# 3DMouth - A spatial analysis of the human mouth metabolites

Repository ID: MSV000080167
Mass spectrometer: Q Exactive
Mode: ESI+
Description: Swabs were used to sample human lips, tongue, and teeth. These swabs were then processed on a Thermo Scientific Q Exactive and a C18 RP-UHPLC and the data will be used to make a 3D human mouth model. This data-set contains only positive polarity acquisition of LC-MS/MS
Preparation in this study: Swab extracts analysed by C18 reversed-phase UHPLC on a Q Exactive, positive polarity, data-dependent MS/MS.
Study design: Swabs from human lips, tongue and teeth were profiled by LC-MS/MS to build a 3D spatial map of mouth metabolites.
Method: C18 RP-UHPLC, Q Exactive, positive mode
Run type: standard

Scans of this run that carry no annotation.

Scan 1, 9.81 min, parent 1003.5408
87.0455 = 4
89.0611 = 14
95.0163 = 9
103.0757 = 100
104.0802 = 5
133.0861 = 7
147.0493 = 8
147.1014 = 21
225.0432 = 5
299.0663 = 4

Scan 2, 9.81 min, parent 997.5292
89.0603 = 10
91.0588 = 5
95.0174 = 7
103.0757 = 100
104.0803 = 6
133.0861 = 7
147.0471 = 8
147.1015 = 20
225.0428 = 6
299.0672 = 4

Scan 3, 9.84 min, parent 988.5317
87.0454 = 4
89.0611 = 11
95.0163 = 7
103.0757 = 100
104.0791 = 6
133.0878 = 6
147.0471 = 7
147.1015 = 18
225.0429 = 6
299.0628 = 4

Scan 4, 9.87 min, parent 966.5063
89.0612 = 13
91.0580 = 5
95.0174 = 8
103.0757 = 100
104.0802 = 4
133.0878 = 7
147.0491 = 9
147.1015 = 23
225.0465 = 6
299.0617 = 5

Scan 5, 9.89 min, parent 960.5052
87.0455 = 4
89.0602 = 11
91.0590 = 4
95.0174 = 5
103.0757 = 100
104.0803 = 6
133.0864 = 7
147.0474 = 8
147.1035 = 19
225.0467 = 5

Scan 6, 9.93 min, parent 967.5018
89.0602 = 10
91.0578 = 5
95.0164 = 7
103.0757 = 100
104.0803 = 6
133.0858 = 6
147.0474 = 7
147.1035 = 18
225.0462 = 5
299.0658 = 5

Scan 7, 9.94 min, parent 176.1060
82.0531 = 27
93.0452 = 7
94.0530 = 14
95.0608 = 18
108.0685 = 8
134.0713 = 50
135.0791 = 100
136.0856 = 11
161.0820 = 8
176.1057 = 59

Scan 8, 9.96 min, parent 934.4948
87.0454 = 4
89.0602 = 10
95.0163 = 7
103.0757 = 100
104.0801 = 5
133.0877 = 7
147.0471 = 8
147.1015 = 20
225.0464 = 5
299.0676 = 4

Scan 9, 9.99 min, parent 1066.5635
89.0602 = 11
91.0589 = 3
95.0163 = 7
103.0757 = 100
104.0803 = 4
133.0877 = 5
147.0474 = 6
147.1014 = 18
225.0459 = 5
299.0658 = 3

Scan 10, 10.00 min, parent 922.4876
89.0601 = 13
91.0588 = 5
95.0173 = 7
103.0757 = 100
104.0802 = 5
133.0863 = 7
147.0472 = 6
147.1015 = 17
225.0427 = 6
299.0663 = 3

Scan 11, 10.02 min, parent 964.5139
89.0602 = 12
91.0579 = 7
95.0174 = 7
103.0757 = 100
104.0803 = 6
133.0863 = 6
147.0491 = 8
147.1016 = 19
225.0465 = 6
299.0664 = 6

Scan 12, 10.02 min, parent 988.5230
87.0454 = 5
89.0602 = 12
91.0590 = 4
95.0164 = 7
103.0757 = 100
104.0791 = 6
133.0861 = 7
147.0491 = 7
147.1035 = 21
225.0466 = 6
